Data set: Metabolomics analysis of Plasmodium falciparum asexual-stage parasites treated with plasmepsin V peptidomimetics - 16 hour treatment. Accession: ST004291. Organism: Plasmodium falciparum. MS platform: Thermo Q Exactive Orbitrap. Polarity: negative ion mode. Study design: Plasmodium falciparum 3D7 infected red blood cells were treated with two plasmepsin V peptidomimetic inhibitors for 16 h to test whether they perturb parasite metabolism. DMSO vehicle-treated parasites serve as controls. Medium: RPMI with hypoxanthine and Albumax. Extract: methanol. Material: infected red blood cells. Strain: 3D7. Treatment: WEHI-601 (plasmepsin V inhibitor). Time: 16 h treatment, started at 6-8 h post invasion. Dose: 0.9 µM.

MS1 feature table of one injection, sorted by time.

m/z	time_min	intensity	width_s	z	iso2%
253.087	11.97	5.9e4	17	-	-
105.019	11.98	1.2e5	18	-	-
156.064	12.02	1.6e5	16	-	-
200.054	12.02	1.4e5	16	-	-
505.992	12.02	5.7e4	72	-	-
201.125	12.03	2.7e5	16	1	-
539.929	12.03	1.1e5	16	-	-
473.958	12.07	9.6e4	12	-	-
377.983	12.08	1.4e5	72	-	-
337.162	12.08	8.8e4	15	1	-
645.894	12.08	6.9e4	16	-	-
433.966	12.08	6.9e4	14	-	-
579.921	12.08	6.7e4	15	-	-
255.133	12.10	1.4e5	11	-	-
169.012	12.13	6.1e4	27	-	-
199.023	12.15	2.0e5	27	-	-
253.117	12.15	1.2e5	10	-	-
245.114	12.16	1.6e5	15	1	-
205.083	12.16	8.2e4	21	-	-
453.335	12.18	1.9e5	139	-	-
398.131	12.18	9.0e4	22	-	-
209.067	12.21	5.5e4	16	-	-
224.056	12.23	2.2e5	14	1	-
577.905	12.23	1.1e5	21	-	-
537.913	12.26	1.9e5	20	1	-
129.019	12.26	1.2e5	31	-	-
179.045	12.26	8.0e4	30	-	-
643.879	12.27	8.2e4	19	-	-
139.040	12.27	8.0e4	15	-	-
159.030	12.27	5.7e4	23	-	-
198.039	12.29	9.5e4	22	-	-
463.030	12.29	6.3e4	12	-	-
365.977	12.31	2.6e5	17	1	-
251.102	12.31	2.4e5	15	1	-
629.378	12.31	1.8e5	21	1	-
566.393	12.31	9.2e4	16	-	-
516.332	12.31	7.1e4	91	-	-
493.950	12.31	6.8e4	15	-	-
674.960	12.31	5.7e4	13	-	-
515.932	12.31	5.5e4	17	-	-
471.942	12.32	2.0e5	17	1	-
568.995	12.32	8.1e4	12	1	-
325.985	12.34	3.4e5	15	1	2
431.949	12.34	2.8e5	17	1	-
260.013	12.34	1.4e5	13	-	-
409.968	12.34	7.8e4	17	-	-
128.035	12.34	7.7e4	43	-	-
222.039	12.34	7.6e4	19	-	-
503.022	12.34	6.7e4	10	-	-
238.031	12.34	6.1e4	13	-	-
87.009	12.37	2.9e5	10	-	-
312.011	12.37	2.0e5	78	-	-
154.049	12.37	1.1e5	19	-	-
289.141	12.39	6.7e4	15	-	-
206.047	12.45	1.7e5	161	-	-
250.037	12.45	1.6e5	123	1	-
290.030	12.45	1.3e5	61	-	-
350.870	12.47	7.5e4	56	-	-
272.019	12.47	6.5e4	65	-	-
258.060	12.48	6.2e4	15	-	-
347.886	12.48	6.0e4	12	-	-
260.114	12.50	8.2e4	15	-	-
309.034	12.50	6.3e4	11	-	-
342.076	12.52	1.6e5	17	1	-
416.842	12.52	8.0e4	16	-	-
111.020	12.53	1.9e5	16	-	-
224.916	12.53	5.7e4	45	-	-
364.057	12.57	6.2e4	15	-	-
253.087	12.62	1.7e5	15	-	-
519.941	12.62	1.2e5	13	1	-
572.080	12.62	7.8e4	13	1	-
245.043	12.65	2.2e5	13	-	-
453.970	12.65	1.6e5	27	-	-
587.367	12.65	9.8e4	17	1	-
222.098	12.65	8.5e4	18	-	-
413.977	12.66	2.8e5	24	-	-
348.006	12.68	3.5e5	24	-	-
151.061	12.68	1.4e5	15	-	-
472.089	12.68	7.2e4	15	-	-
617.356	12.70	6.1e4	28	1	-
96.970	12.71	1.1e5	59	-	-
212.057	12.71	7.1e4	34	-	-
391.995	12.73	6.3e4	23	-	-
199.001	12.74	1.9e5	14	-	-
467.079	12.74	1.4e5	16	-	-
569.265	12.74	1.2e5	101	-	-
858.572	12.74	1.1e5	12	-	-
608.160	12.74	9.6e4	11	1	-
166.975	12.74	7.0e4	13	-	-
630.142	12.74	6.5e4	12	-	-
632.402	12.76	2.5e5	15	1	10
391.092	12.78	5.5e4	20	-	-
427.086	12.79	2.9e5	15	1	-
533.050	12.79	1.4e5	17	-	-
149.046	12.79	1.3e5	15	-	-
404.094	12.79	9.4e4	12	-	-
309.017	12.79	8.6e4	22	-	-
586.177	12.79	7.7e4	11	1	-
399.096	12.79	7.6e4	12	-	-
232.094	12.79	7.4e4	21	-	-
573.043	12.79	7.4e4	18	1	-
594.211	12.79	6.7e4	12	-	-
391.155	12.81	1.9e5	15	-	-
382.112	12.81	1.5e5	13	-	-
741.503	12.81	1.3e5	93	-	-
421.078	12.81	8.4e4	13	-	-
180.040	12.81	8.1e4	7	-	-
511.068	12.81	7.4e4	15	1	-
443.060	12.81	6.3e4	15	-	-
201.038	12.82	3.4e5	27	-	-
631.394	12.82	2.8e5	16	-	-
413.137	12.82	1.1e5	22	1	-
359.120	12.82	6.7e4	13	-	-
119.050	12.82	6.2e4	23	-	-
857.564	12.82	6.1e4	12	-	-
435.119	12.82	5.8e4	22	-	-
161.046	12.84	1.8e5	44	-	-
218.023	12.84	1.5e5	18	-	-
258.015	12.86	1.5e5	18	1	-
629.378	12.87	1.4e5	27	-	-
429.951	12.87	7.8e4	27	-	-
316.116	12.87	7.5e4	12	-	-
323.987	12.89	1.4e5	20	1	-
241.031	12.89	1.1e5	26	-	-
364.119	12.91	5.6e4	19	-	-
363.979	12.92	9.1e4	19	-	-
211.001	12.95	2.8e5	15	-	-
259.093	12.95	7.8e4	16	-	-
237.092	12.95	6.6e4	4	-	-
232.983	12.97	5.7e4	13	-	-
444.247	12.99	5.5e4	20	1	-
307.003	13.00	7.8e4	23	-	-
236.078	13.02	2.5e5	15	1	-
176.057	13.02	8.6e4	15	-	-
416.842	13.02	8.3e4	24	-	-
288.120	13.05	2.3e5	15	1	-
310.102	13.05	6.4e4	12	-	-
222.915	13.07	7.5e4	29	-	-
233.103	13.07	5.9e4	177	-	-
325.116	13.07	5.7e4	13	-	-
334.052	13.10	1.2e5	13	1	-
156.943	13.10	8.7e4	37	-	-
382.136	13.10	8.4e4	15	-	-
312.070	13.12	2.9e5	14	-	-
281.088	13.12	7.9e4	18	-	-
418.035	13.12	6.9e4	14	-	-
350.870	13.13	1.1e5	24	-	-
206.911	13.13	5.6e4	25	-	-
227.079	13.15	1.2e5	15	-	-
310.878	13.18	2.0e5	25	-	-
327.985	13.20	5.7e4	21	-	-
244.906	13.23	3.2e5	26	-	-
326.852	13.23	1.3e5	19	-	-
245.114	13.23	1.0e5	19	-	-
318.096	13.23	8.9e4	15	1	-
432.816	13.23	5.7e4	19	-	-
182.931	13.25	1.3e5	28	-	-
193.072	13.25	1.2e5	16	-	-
366.844	13.25	7.2e4	15	-	-
288.897	13.25	6.1e4	25	-	-
156.952	13.26	1.1e5	23	-	-
351.060	13.26	1.0e5	14	1	-
275.075	13.26	9.3e4	13	-	-
333.050	13.26	7.7e4	14	-	-
94.981	13.28	3.0e5	118	-	-
260.880	13.28	1.7e5	19	-	-
200.942	13.28	1.4e5	27	-	-
139.040	13.30	1.3e5	16	-	-
266.011	13.30	6.9e4	27	-	-
113.024	13.30	5.6e4	22	-	-
340.059	13.31	7.4e4	17	-	-
220.887	13.33	3.3e5	26	-	-
138.942	13.33	2.6e5	37	-	-
228.099	13.33	1.8e5	14	-	-
245.078	13.33	1.5e5	17	1	-
143.035	13.33	6.2e4	35	-	-
368.038	13.35	2.2e5	14	1	-
175.073	13.36	3.0e5	18	1	-
384.012	13.36	1.3e5	12	-	-
244.167	13.36	5.8e4	19	-	-
134.048	13.36	5.5e4	16	-	-
158.535	13.38	5.9e4	17	-	-
260.071	13.41	1.4e5	16	1	-
724.081	13.43	1.5e5	15	1	-
459.257	13.43	1.3e5	15	1	-
154.062	13.43	6.2e4	55	-	-
358.210	13.44	1.0e5	14	1	-
1009.169	13.44	6.8e4	10	-	-
563.040	13.44	5.5e4	10	-	-
740.052	13.46	3.1e5	15	1	15
762.035	13.46	6.7e4	13	-	-
840.011	13.46	6.3e4	13	1	-
722.041	13.48	1.1e5	13	1	-
617.355	13.48	9.5e4	14	-	-
1004.651	13.48	6.7e4	9	2	-
873.193	13.48	6.3e4	12	-	-
1023.626	13.49	7.2e4	8	2	-
242.067	13.49	6.4e4	14	-	-
123.902	13.51	2.1e5	149	-	-
993.660	13.51	1.4e5	10	1	-
248.033	13.51	1.3e5	14	-	-
1012.639	13.51	9.3e4	11	2	-
562.036	13.52	2.5e5	15	-	-
756.027	13.52	2.1e5	14	1	-
125.900	13.52	1.4e5	113	-	-
647.388	13.52	1.2e5	10	-	-
215.033	13.52	6.1e4	24	-	-
994.161	13.55	1.2e5	9	-	-
154.916	13.55	8.0e4	24	-	-
753.144	13.55	7.7e4	10	-	-
236.861	13.57	1.0e5	23	-	-
211.084	13.57	9.9e4	14	-	-
778.009	13.57	7.9e4	14	-	-
545.196	13.57	7.8e4	13	-	-
866.167	13.57	7.6e4	8	-	-
244.067	13.57	7.3e4	11	-	-
882.140	13.59	1.9e5	9	1	-
758.024	13.59	8.0e4	13	-	-
540.010	13.59	6.0e4	13	-	-
435.136	13.59	5.8e4	15	-	-
580.010	13.59	5.5e4	13	-	-
195.021	13.60	2.4e5	5	-	-
259.020	13.62	2.0e5	10	-	-
181.045	13.62	1.9e5	9	-	-
211.001	13.62	1.8e5	13	-	-
274.994	13.62	1.2e5	11	-	-
392.160	13.62	6.8e4	7	-	-
224.056	13.63	2.8e5	16	1	-
363.151	13.63	2.5e5	10	1	-
401.106	13.63	1.8e5	9	-	-
181.098	13.63	1.7e5	8	-	-
136.999	13.63	1.2e5	30	-	-
340.966	13.63	1.2e5	10	-	-
318.984	13.63	1.0e5	9	-	-
738.032	13.63	9.1e4	11	-	-
198.906	13.63	8.1e4	27	-	-
356.940	13.63	6.7e4	5	-	-
720.062	13.65	9.3e4	9	-	-
423.088	13.65	9.0e4	8	-	-
576.031	13.65	8.5e4	7	-	-
439.062	13.65	7.7e4	8	-	-
263.018	13.65	6.6e4	14	-	-
231.099	13.67	2.5e5	23	-	-
292.960	13.67	2.2e5	10	-	-
195.070	13.67	2.2e5	24	-	-
736.035	13.67	1.8e5	10	-	-
89.024	13.67	1.4e5	23	-	-
918.115	13.67	1.2e5	6	-	-
294.958	13.67	9.6e4	8	-	-
212.874	13.67	6.9e4	4	-	-
276.986	13.68	1.7e5	9	-	-
437.083	13.68	1.1e5	8	-	-
233.007	13.68	9.7e4	10	-	-
278.983	13.68	6.4e4	9	-	-
239.030	13.70	2.8e5	9	-	-
257.001	13.70	2.4e5	10	-	-
475.039	13.70	1.2e5	8	-	-
241.027	13.70	1.0e5	9	-	-
350.919	13.70	7.5e4	6	-	-
199.170	13.70	6.6e4	5	-	-
163.061	13.71	2.3e5	18	-	-
181.103	13.71	1.8e5	10	-	-
312.963	13.71	1.3e5	9	-	-
511.016	13.71	8.9e4	8	-	-
270.981	13.71	8.8e4	9	-	-
101.024	13.71	6.9e4	9	-	-
314.960	13.71	6.8e4	8	-	-
404.868	13.71	6.4e4	6	-	-
268.984	13.73	1.9e5	9	-	-
488.237	13.73	1.3e5	19	-	-
328.937	13.73	1.2e5	9	-	-
253.010	13.73	9.2e4	7	-	-
330.935	13.73	9.2e4	8	-	-
219.087	13.73	8.7e4	11	-	-
402.869	13.73	7.0e4	6	-	-
281.028	13.73	6.6e4	14	-	-
386.896	13.73	5.5e4	6	-	-
217.014	13.74	2.6e5	9	-	-
217.077	13.74	2.5e5	15	-	-
136.892	13.74	2.4e5	27	-	-
195.075	13.74	1.3e5	17	-	-
385.116	13.74	1.3e5	6	-	-
347.120	13.74	1.2e5	12	-	-
181.094	13.74	1.1e5	16	-	-
189.088	13.74	9.9e4	13	-	-
219.010	13.74	7.9e4	15	-	-
256.096	13.74	6.6e4	10	-	-
292.978	13.76	3.3e5	11	-	-
217.020	13.76	2.5e5	16	-	-
195.027	13.76	1.3e5	17	-	-
348.940	13.76	1.3e5	8	-	-
350.938	13.76	1.1e5	9	-	-
219.017	13.76	8.2e4	13	-	-
422.873	13.76	7.4e4	8	-	-
217.009	13.78	3.2e5	6	-	-
305.045	13.78	2.0e5	22	-	-
171.006	13.78	1.6e5	15	-	-
368.909	13.78	1.4e5	11	-	-
181.041	13.78	1.3e5	15	-	-
391.109	13.78	1.1e5	15	-	-
219.074	13.78	8.9e4	14	-	-
546.992	13.78	8.9e4	5	-	-
135.895	13.78	8.1e4	10	-	-
294.976	13.79	9.4e4	4	-	-
430.043	13.79	9.4e4	15	-	-
548.990	13.79	8.8e4	7	-	-
424.870	13.79	8.6e4	10	-	-
487.233	13.79	7.4e4	11	-	-
364.914	13.81	3.1e5	9	-	-
228.099	13.81	2.9e5	18	-	-
217.094	13.81	1.1e5	7	-	-
442.841	13.81	1.0e5	9	-	-
426.867	13.81	6.5e4	6	-	-
366.911	13.82	3.0e5	11	-	-
533.106	13.82	8.3e4	12	-	-
302.747	13.82	6.9e4	8	-	-
352.934	13.82	6.8e4	6	-	-
514.776	13.82	6.6e4	7	-	-
316.723	13.84	2.4e5	16	-	-
440.844	13.84	1.7e5	10	-	-
219.068	13.84	1.3e5	17	-	-
438.846	13.84	1.2e5	10	-	-
320.717	13.84	1.1e5	9	-	-
242.080	13.84	9.7e4	7	-	-
240.794	13.84	8.9e4	10	-	-
166.861	13.84	8.6e4	12	-	-
292.073	13.85	1.9e5	12	-	-
412.032	13.85	1.6e5	14	-	-
314.726	13.85	1.3e5	11	-	-
265.033	13.85	1.3e5	10	-	-
509.080	13.85	1.2e5	11	-	-
219.024	13.85	1.1e5	10	-	-
168.858	13.85	9.8e4	14	-	-
392.653	13.85	9.3e4	13	-	-
300.750	13.85	9.3e4	10	-	-
244.788	13.85	8.0e4	13	-	-
350.984	13.85	6.4e4	9	-	-
92.928	13.87	3.0e5	17	-	-
256.767	13.87	2.7e5	16	-	-
97.973	13.87	1.6e5	9	-	-
406.630	13.87	1.4e5	12	-	-
371.137	13.87	1.3e5	20	-	-
242.790	13.87	1.2e5	16	-	-
95.986	13.87	9.8e4	10	-	-
149.009	13.87	9.1e4	26	-	-
207.068	13.87	6.9e4	10	-	-
129.056	13.87	6.1e4	8	-	-
507.082	13.89	3.4e5	12	-	-
217.083	13.89	2.3e5	10	-	-
336.692	13.90	1.6e5	13	-	-
468.583	13.90	9.3e4	4	-	-
410.625	13.90	8.2e4	13	-	-
404.633	13.90	7.3e4	9	-	-
412.622	13.90	6.4e4	8	-	-
170.855	13.90	5.9e4	9	-	-
388.660	13.90	5.8e4	9	-	-
94.925	13.92	2.3e5	17	-	-
318.720	13.92	2.0e5	14	-	-
209.067	13.92	1.6e5	14	-	-
408.627	13.92	1.5e5	11	-	-
390.656	13.92	1.0e5	10	-	-
484.557	13.92	1.0e5	8	-	-
464.588	13.92	8.6e4	4	-	-
394.651	13.92	7.8e4	6	-	-
556.493	13.92	7.2e4	9	-	-
540.518	13.92	6.0e4	9	-	-
330.077	13.93	3.4e5	20	1	-
334.694	13.93	3.4e5	15	-	-
260.762	13.93	2.7e5	16	-	-
285.046	13.93	1.0e5	9	-	-
210.932	13.93	9.6e4	6	-	-
262.759	13.93	9.2e4	12	-	-
466.586	13.93	8.8e4	5	-	-
549.857	13.93	8.0e4	12	-	-
196.064	13.93	5.6e4	25	-	-
330.700	13.95	2.3e5	13	-	-
480.562	13.95	1.0e5	7	-	-
371.219	13.95	8.5e4	28	-	-
348.987	13.95	6.2e4	11	-	-
239.077	13.97	3.6e5	19	-	-
182.834	13.97	3.4e5	18	-	-
246.057	13.97	3.3e5	28	-	-
208.935	13.97	2.2e5	10	-	-
329.153	13.97	2.1e5	21	-	-
186.829	13.97	1.6e5	14	-	-
482.560	13.97	9.6e4	9	-	-
551.853	13.97	9.1e4	16	-	-
132.946	13.97	9.0e4	6	-	-
248.054	13.98	1.4e5	20	-	-
641.762	13.98	1.2e5	12	-	-
294.179	13.98	9.2e4	10	-	-
627.784	13.98	8.4e4	4	-	-
100.971	13.98	7.9e4	7	-	-
97.973	14.00	2.1e5	25	-	-
410.124	14.00	1.5e5	8	-	-
149.046	14.00	1.3e5	15	-	-
249.109	14.00	1.0e5	8	-	-
420.110	14.00	8.5e4	7	-	-
715.693	14.00	8.4e4	7	-	-
625.788	14.00	8.1e4	7	-	-
